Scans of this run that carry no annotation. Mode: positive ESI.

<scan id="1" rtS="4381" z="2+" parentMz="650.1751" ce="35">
<mz>524.175</mz>
<intensity>100</intensity>
</scan>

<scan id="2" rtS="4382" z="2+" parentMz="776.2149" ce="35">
<mz>325.991 524.977 549.401 566.471 597.636 631.461 650.524 665.173 731.107 740.628 758.115 759.206 760.534 955.463</mz>
<intensity>15 44 15 28 12 14 22 24 13 12 21 100 34 13</intensity>
</scan>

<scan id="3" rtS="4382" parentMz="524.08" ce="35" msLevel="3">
<mz>398.183</mz>
<intensity>100</intensity>
</scan>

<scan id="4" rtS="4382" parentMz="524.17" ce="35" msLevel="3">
<mz>398.183 398.799</mz>
<intensity>100 11</intensity>
</scan>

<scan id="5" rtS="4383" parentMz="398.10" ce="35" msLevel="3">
<mz>272.110 280.836 308.177 352.022</mz>
<intensity>85 20 12 100</intensity>
</scan>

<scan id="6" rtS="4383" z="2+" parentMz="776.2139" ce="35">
<mz>309.937 523.743 578.050 632.231 649.653 670.015 726.810 746.197 757.822</mz>
<intensity>26 100 6 10 11 10 17 19 32</intensity>
</scan>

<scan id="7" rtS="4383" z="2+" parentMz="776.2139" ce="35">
<mz>308.695 434.215 459.885 505.916 506.799 523.874 524.839 612.652 727.325 730.963 733.450 758.535 759.255 778.404</mz>
<intensity>8 12 7 7 62 44 44 15 19 5 11 53 100 9</intensity>
</scan>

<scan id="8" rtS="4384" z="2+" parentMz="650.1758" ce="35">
<mz>398.137 524.062</mz>
<intensity>4 100</intensity>
</scan>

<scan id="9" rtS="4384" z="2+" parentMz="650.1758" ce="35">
<mz>524.135 524.772</mz>
<intensity>100 17</intensity>
</scan>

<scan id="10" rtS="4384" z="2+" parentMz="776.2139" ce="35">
<mz>463.975 506.780 524.939 578.816 612.511 630.548 705.234 706.676 715.070 753.922 758.819 761.863 771.220 1497.979</mz>
<intensity>30 70 100 40 41 47 16 85 27 23 85 46 24 27</intensity>
</scan>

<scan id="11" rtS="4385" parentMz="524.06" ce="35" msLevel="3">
<mz>398.264</mz>
<intensity>100</intensity>
</scan>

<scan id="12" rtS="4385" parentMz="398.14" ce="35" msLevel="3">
<mz>272.237 280.868 292.559 308.107 325.995 352.044</mz>
<intensity>83 13 3 11 16 100</intensity>
</scan>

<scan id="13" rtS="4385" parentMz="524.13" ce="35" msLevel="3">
<mz>398.180 398.808</mz>
<intensity>100 9</intensity>
</scan>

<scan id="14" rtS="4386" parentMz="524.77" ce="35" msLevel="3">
<mz>398.206</mz>
<intensity>100</intensity>
</scan>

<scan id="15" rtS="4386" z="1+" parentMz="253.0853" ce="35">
<mz>129.091 151.008 151.936 179.089 197.156 197.991 209.064 210.146 225.233 238.180 239.172 251.114</mz>
<intensity>17 100 10 7 5 4 3 3 8 27 6 3</intensity>
</scan>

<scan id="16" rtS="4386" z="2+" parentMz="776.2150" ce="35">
<mz>507.178 524.819 525.558 561.381 586.054 602.553 620.054 621.602 627.875 647.265 730.819 733.946 758.866 810.253</mz>
<intensity>90 100 30 31 21 16 20 20 53 21 19 26 57 28</intensity>
</scan>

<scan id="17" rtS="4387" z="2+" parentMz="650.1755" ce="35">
<mz>524.510 525.268</mz>
<intensity>100 4</intensity>
</scan>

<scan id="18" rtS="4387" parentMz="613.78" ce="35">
<mz>315.022 318.318 330.245 360.174 361.093 362.021 487.130 513.302 541.448 554.048 562.964 567.207 595.429 596.062</mz>
<intensity>27 39 17 24 63 27 44 72 54 23 16 100 30 30</intensity>
</scan>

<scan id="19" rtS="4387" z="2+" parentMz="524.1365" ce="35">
<mz>398.300</mz>
<intensity>100</intensity>
</scan>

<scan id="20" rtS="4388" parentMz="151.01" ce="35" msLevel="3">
<mz>94.619 122.984 132.969</mz>
<intensity>45 75 100</intensity>
</scan>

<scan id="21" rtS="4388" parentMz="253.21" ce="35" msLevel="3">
<mz>93.271 128.836</mz>
<intensity>100 79</intensity>
</scan>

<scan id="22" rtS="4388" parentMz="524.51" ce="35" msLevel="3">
<mz>398.492</mz>
<intensity>100</intensity>
</scan>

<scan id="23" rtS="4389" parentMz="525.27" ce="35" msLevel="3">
<mz>398.580 399.324</mz>
<intensity>100 5</intensity>
</scan>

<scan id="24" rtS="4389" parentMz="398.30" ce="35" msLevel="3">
<mz>272.120 272.736 280.353 281.042 289.550 292.666</mz>
<intensity>100 19 5 45 4 4</intensity>
</scan>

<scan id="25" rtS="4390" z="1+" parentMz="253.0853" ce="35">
<mz>95.074 128.966 130.067 150.984 151.938 167.139 171.188 185.240 197.134 207.061 225.056 225.967 238.138 239.077</mz>
<intensity>4 23 3 100 8 9 4 3 10 3 9 4 32 6</intensity>
</scan>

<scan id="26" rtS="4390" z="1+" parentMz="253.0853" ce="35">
<mz>128.937 151.027 152.074 167.153 182.114 225.157 226.063 238.131 239.101</mz>
<intensity>6 100 17 4 3 9 5 14 8</intensity>
</scan>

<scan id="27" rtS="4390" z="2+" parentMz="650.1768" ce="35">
<mz>524.605</mz>
<intensity>100</intensity>
</scan>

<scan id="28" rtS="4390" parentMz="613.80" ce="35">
<mz>253.088 315.091 333.783 344.067 358.339 361.234 362.169 486.177 487.667 532.783 567.294 568.209 595.153 596.081</mz>
<intensity>18 39 10 13 8 100 35 14 15 22 38 22 41 37</intensity>
</scan>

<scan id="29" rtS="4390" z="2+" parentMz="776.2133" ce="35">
<mz>333.385 506.932 508.273 524.896 525.974 542.257 561.223 589.218 730.841 745.636 754.700 759.201 760.172 1271.737</mz>
<intensity>20 64 19 78 18 30 22 33 19 32 40 100 32 40</intensity>
</scan>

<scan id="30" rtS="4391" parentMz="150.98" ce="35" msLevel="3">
<mz>112.060 122.973</mz>
<intensity>72 100</intensity>
</scan>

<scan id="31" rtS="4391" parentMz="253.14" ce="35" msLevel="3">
<mz>243.976</mz>
<intensity>100</intensity>
</scan>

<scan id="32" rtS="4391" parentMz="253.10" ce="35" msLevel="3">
<mz>107.835 128.617 151.089 152.009 166.475 167.175 169.332 197.198 225.302 226.495 238.347 239.013</mz>
<intensity>4 4 100 5 6 6 13 8 22 20 18 4</intensity>
</scan>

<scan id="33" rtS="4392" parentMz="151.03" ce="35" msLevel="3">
<mz>104.829 106.956 122.863 132.918</mz>
<intensity>13 100 95 54</intensity>
</scan>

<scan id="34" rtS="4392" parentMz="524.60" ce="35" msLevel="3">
<mz>398.522</mz>
<intensity>100</intensity>
</scan>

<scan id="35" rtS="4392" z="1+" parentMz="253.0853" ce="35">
<mz>129.011 151.068 152.056 164.977 167.075 169.195 184.908 194.022 197.084 207.176 225.194 235.275 238.046 239.207</mz>
<intensity>15 100 14 4 7 3 3 4 6 5 18 5 17 8</intensity>
</scan>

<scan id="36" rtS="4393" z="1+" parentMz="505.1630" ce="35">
<mz>253.098</mz>
<intensity>100</intensity>
</scan>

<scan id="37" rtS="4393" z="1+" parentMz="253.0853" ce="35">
<mz>129.012 150.949 152.040 167.053 169.062 182.861 197.072 225.129 226.258 238.079 239.176</mz>
<intensity>9 100 20 4 4 4 10 10 4 20 10</intensity>
</scan>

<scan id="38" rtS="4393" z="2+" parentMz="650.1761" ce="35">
<mz>524.513 525.167</mz>
<intensity>100 4</intensity>
</scan>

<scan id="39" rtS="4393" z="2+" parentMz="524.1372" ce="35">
<mz>398.406</mz>
<intensity>100</intensity>
</scan>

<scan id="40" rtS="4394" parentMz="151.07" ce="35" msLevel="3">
<mz>123.069</mz>
<intensity>100</intensity>
</scan>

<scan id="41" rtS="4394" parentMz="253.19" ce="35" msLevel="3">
<mz>150.946</mz>
<intensity>100</intensity>
</scan>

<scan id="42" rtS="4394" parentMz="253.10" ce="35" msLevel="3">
<mz>104.820 106.995 129.028 130.803 151.137 165.045 179.075 185.308 211.016 225.088 238.123</mz>
<intensity>28 13 6 17 100 59 17 6 15 69 31</intensity>
</scan>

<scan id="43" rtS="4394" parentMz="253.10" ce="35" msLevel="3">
<mz>105.151 106.918 123.136 129.098 150.997 152.056 178.119 181.101 197.103 225.136 238.160</mz>
<intensity>4 6 8 34 100 4 6 12 8 23 15</intensity>
</scan>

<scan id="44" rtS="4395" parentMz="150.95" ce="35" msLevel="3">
<mz>107.118</mz>
<intensity>100</intensity>
</scan>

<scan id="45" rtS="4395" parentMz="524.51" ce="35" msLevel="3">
<mz>398.462</mz>
<intensity>100</intensity>
</scan>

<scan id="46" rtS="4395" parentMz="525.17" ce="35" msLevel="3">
<mz>398.544</mz>
<intensity>100</intensity>
</scan>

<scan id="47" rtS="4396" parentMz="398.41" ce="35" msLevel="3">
<mz>272.228 280.938</mz>
<intensity>100 35</intensity>
</scan>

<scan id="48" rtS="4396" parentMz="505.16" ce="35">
<mz>253.197</mz>
<intensity>100</intensity>
</scan>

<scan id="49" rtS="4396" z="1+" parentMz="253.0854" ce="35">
<mz>129.011 150.984 152.071 167.031 179.139 185.016 225.111 238.129 239.151</mz>
<intensity>5 100 13 5 6 7 7 19 5</intensity>
</scan>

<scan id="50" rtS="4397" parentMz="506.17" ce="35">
<mz>195.252 253.133 254.189 300.753 313.241 323.315 328.379 349.216 375.274 432.509 460.479 470.034 487.328 488.238</mz>
<intensity>4 41 100 7 5 6 10 10 7 5 9 23 13 30</intensity>
</scan>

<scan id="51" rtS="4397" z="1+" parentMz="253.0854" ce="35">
<mz>128.845 130.043 150.955 152.032 153.009 179.962 186.043 198.150 199.198 212.247 226.123 227.168 239.080 240.126</mz>
<intensity>6 15 92 100 23 4 5 12 4 4 32 4 30 10</intensity>
</scan>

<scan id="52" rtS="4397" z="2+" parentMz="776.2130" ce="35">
<mz>309.573 385.175 453.413 506.926 525.062 526.079 553.595 596.188 642.995 717.911 759.241 778.514 817.482 1018.646</mz>
<intensity>35 30 24 100 41 14 27 27 27 15 19 25 37 21</intensity>
</scan>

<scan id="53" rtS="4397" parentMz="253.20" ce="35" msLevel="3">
<mz>107.140 128.917 141.091 150.967 168.655 179.056 225.483 238.174</mz>
<intensity>6 6 12 100 4 7 7 13</intensity>
</scan>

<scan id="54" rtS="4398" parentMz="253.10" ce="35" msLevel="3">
<mz>129.130 151.020 152.022 167.260 169.188 206.870 225.019 238.109</mz>
<intensity>9 100 6 4 4 7 11 32</intensity>
</scan>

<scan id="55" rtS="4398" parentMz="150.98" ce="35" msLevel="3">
<mz>78.967 106.924</mz>
<intensity>44 100</intensity>
</scan>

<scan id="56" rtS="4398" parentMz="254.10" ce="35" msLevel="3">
<mz>119.968 128.741 130.033 147.044 151.017 152.059 157.290 179.946 198.243 212.314 226.297 236.164 238.141 239.100</mz>
<intensity>7 14 14 5 100 76 4 6 22 10 48 7 10 59</intensity>
</scan>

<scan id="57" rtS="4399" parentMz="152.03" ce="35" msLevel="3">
<mz>96.037</mz>
<intensity>100</intensity>
</scan>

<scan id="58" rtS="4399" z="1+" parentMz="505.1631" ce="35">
<mz>253.117</mz>
<intensity>100</intensity>
</scan>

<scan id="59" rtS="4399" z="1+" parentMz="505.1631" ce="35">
<mz>253.193 254.183 431.428 470.227 488.368</mz>
<intensity>76 100 8 4 9</intensity>
</scan>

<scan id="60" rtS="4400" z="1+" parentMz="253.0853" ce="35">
<mz>129.122 130.007 150.976 151.952 152.995 166.912 170.054 198.197 212.171 226.157 237.203 237.982 239.196 240.182</mz>
<intensity>6 13 87 100 20 6 5 15 5 23 7 6 29 8</intensity>
</scan>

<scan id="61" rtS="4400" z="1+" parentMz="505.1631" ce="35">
<mz>239.271 254.116 255.231 309.253 311.078 329.302 387.152 405.454 427.289 438.837 447.988 460.921 478.918 493.343</mz>
<intensity>29 100 77 35 21 15 13 15 28 19 13 17 13 25</intensity>
</scan>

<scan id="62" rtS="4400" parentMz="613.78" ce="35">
<mz>253.234 315.052 359.996 361.034 362.021 487.382 532.505 553.573 567.011 568.219 582.816 590.759 595.708 596.479</mz>
<intensity>13 42 14 100 48 45 12 29 37 14 37 37 57 32</intensity>
</scan>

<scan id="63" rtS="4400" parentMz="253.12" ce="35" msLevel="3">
<mz>150.931 178.298 185.260 225.090 238.169</mz>
<intensity>100 19 50 25 47</intensity>
</scan>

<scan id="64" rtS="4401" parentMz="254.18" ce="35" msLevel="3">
<mz>151.824</mz>
<intensity>100</intensity>
</scan>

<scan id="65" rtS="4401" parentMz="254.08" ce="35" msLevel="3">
<mz>95.015 104.911 129.141 129.975 132.064 151.062 152.003 168.068 179.061 180.234 186.154 197.862 226.049 239.141</mz>
<intensity>7 5 12 32 4 100 84 11 4 5 9 7 27 50</intensity>
</scan>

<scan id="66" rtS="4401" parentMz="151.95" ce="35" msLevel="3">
<mz>107.934</mz>
<intensity>100</intensity>
</scan>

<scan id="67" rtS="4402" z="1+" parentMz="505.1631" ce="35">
<mz>201.937 253.092 254.137 311.072 317.204 332.978 361.203 380.409 382.256 439.273 474.183 476.323 480.929 488.285</mz>
<intensity>4 100 62 4 6 7 5 9 4 5 7 4 4 15</intensity>
</scan>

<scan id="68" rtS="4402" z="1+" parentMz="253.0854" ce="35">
<mz>129.969 150.998 151.962 152.949 153.901 180.138 182.000 186.184 191.136 195.950 226.048 236.991 239.253 240.191</mz>
<intensity>16 69 100 32 6 7 4 7 4 7 13 5 15 13</intensity>
</scan>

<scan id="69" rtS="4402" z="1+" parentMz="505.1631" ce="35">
<mz>150.977 166.045 170.808 246.155 253.178 254.150 255.289 331.279 342.376 380.843 443.266 458.094 488.002 489.454</mz>
<intensity>19 8 9 8 49 100 73 26 9 15 16 18 25 14</intensity>
</scan>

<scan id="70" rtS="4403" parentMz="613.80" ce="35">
<mz>361.117 452.206 455.016 487.305 488.096 489.351 503.368 525.171 566.913 568.176 578.060 584.858 595.164 596.130</mz>
<intensity>100 27 13 83 25 14 14 14 28 31 18 14 87 63</intensity>
</scan>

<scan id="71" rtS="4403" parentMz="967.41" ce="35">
<mz>364.266 574.505 934.487</mz>
<intensity>100 50 73</intensity>
</scan>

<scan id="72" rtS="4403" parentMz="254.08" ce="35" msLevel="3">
<mz>130.869 134.051 151.040 152.082 168.391 198.248 211.331 239.144</mz>
<intensity>5 5 100 26 7 23 11 17</intensity>
</scan>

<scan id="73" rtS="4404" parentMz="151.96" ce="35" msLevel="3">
<mz>108.138 134.231</mz>
<intensity>13 100</intensity>
</scan>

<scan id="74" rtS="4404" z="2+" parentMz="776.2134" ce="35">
<mz>283.475 397.508 427.294 463.188 524.078 567.403 587.295 631.591 650.087 652.991 749.987 759.294 777.738 1095.110</mz>
<intensity>16 38 62 18 49 26 25 15 100 25 37 52 63 35</intensity>
</scan>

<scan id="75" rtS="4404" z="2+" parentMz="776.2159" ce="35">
<mz>324.326 390.811 395.475 401.787 479.127 529.917 537.690 560.296 655.652 740.381 759.454 1387.189</mz>
<intensity>39 100 48 54 53 25 82 29 17 66 49 37</intensity>
</scan>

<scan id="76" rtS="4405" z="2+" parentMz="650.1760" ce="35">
<mz>398.124 524.168</mz>
<intensity>5 100</intensity>
</scan>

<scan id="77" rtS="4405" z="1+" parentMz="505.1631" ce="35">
<mz>253.145 254.205 255.233 313.185 341.160 347.328 411.176 416.791 438.995 447.090 457.031 471.512 489.095 490.150</mz>
<intensity>74 100 60 12 11 28 16 19 17 10 14 18 81 19</intensity>
</scan>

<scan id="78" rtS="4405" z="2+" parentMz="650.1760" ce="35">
<mz>524.319</mz>
<intensity>100</intensity>
</scan>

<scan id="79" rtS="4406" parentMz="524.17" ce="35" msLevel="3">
<mz>398.168</mz>
<intensity>100</intensity>
</scan>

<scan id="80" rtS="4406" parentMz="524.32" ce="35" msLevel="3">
<mz>398.217 398.827</mz>
<intensity>100 16</intensity>
</scan>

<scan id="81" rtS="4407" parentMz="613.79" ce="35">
<mz>361.163 387.199 525.530 568.178 577.182 581.930 601.207</mz>
<intensity>31 11 7 36 22 17 100</intensity>
</scan>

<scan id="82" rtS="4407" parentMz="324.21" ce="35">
<mz>212.148 268.167</mz>
<intensity>3 100</intensity>
</scan>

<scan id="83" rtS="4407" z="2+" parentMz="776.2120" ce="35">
<mz>506.588 638.151 663.485 668.179 681.236 716.969 740.085 758.633 759.340 1108.754 1450.569</mz>
<intensity>19 23 25 60 16 16 62 100 42 58 22</intensity>
</scan>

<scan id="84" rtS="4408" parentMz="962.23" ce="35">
<mz>326.790 625.360 662.804 755.490 761.652 783.139 835.623 853.324 872.068 919.379</mz>
<intensity>35 22 19 37 38 35 7 18 52 100</intensity>
</scan>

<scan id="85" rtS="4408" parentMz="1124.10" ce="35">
<mz>614.091 878.937 1087.429</mz>
<intensity>54 100 55</intensity>
</scan>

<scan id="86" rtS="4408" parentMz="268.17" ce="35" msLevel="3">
<mz>212.160 252.096</mz>
<intensity>100 7</intensity>
</scan>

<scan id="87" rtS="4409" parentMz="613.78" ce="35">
<mz>178.152 307.199 415.352 421.398 455.071 567.336 570.433 582.129 595.134 596.139 596.776 605.677</mz>
<intensity>12 7 28 17 22 9 50 60 54 58 29 100</intensity>
</scan>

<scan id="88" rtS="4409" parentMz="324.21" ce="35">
<mz>268.191</mz>
<intensity>100</intensity>
</scan>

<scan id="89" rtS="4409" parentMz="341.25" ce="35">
<mz>135.063 305.309 323.351</mz>
<intensity>4 4 100</intensity>
</scan>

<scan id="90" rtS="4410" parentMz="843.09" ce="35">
<mz>387.937 487.070 555.473 589.609 590.542 591.363 633.314 728.140 795.345 797.766 804.555 824.485 825.365 835.721</mz>
<intensity>9 26 14 11 92 11 9 33 39 11 61 100 13 19</intensity>
</scan>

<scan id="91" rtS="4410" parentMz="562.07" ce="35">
<mz>263.108 307.287 327.289 407.221 431.227 508.798 513.354 517.264 525.572 526.298 528.297 530.183 543.130 553.023</mz>
<intensity>27 36 49 100 40 31 72 70 28 94 33 28 100 47</intensity>
</scan>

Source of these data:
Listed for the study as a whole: food metagenome, blank sample
Instrument: LTQ-FT (Thermo Fisher Scientific)
Sample: food: Lactic acid bacteria beverages; organism: food metagenome
Project: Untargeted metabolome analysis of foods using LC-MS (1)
